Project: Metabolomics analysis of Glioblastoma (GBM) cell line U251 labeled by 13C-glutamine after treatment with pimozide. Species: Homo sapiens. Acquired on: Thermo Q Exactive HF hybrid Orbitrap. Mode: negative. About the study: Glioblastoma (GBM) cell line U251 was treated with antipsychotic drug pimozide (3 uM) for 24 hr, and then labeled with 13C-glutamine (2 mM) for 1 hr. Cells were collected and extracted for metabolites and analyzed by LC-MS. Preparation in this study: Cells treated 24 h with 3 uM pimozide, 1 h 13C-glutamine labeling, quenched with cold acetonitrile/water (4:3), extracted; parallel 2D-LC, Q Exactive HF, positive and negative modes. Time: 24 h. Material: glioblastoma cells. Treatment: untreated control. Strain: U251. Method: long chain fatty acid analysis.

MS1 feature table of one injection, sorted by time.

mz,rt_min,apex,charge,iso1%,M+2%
746.508,20.93,2.3e5,-,-,-
769.505,20.93,1.6e5,1,46,-
738.348,20.93,1.4e5,1,36,14
626.550,20.93,6.6e4,1,42,-
325.185,20.93,6.4e4,-,-,-
741.322,20.93,2.5e5,1,34,10
719.489,20.93,8.8e4,-,-,-
747.511,20.93,6.5e4,-,-,-
714.304,20.94,8.0e4,1,38,46
692.343,20.97,9.8e4,1,33,-
451.453,21.00,7.4e4,1,36,-
771.519,21.00,6.1e4,1,52,-
795.521,21.26,2.1e5,1,50,13
745.504,21.26,1.9e5,1,45,14
743.488,21.26,1.1e5,1,48,-
325.185,21.26,9.3e4,1,21,-
473.283,21.26,7.5e4,1,31,-
769.506,21.26,6.2e4,1,43,-
255.233,21.79,8.2e4,1,17,-
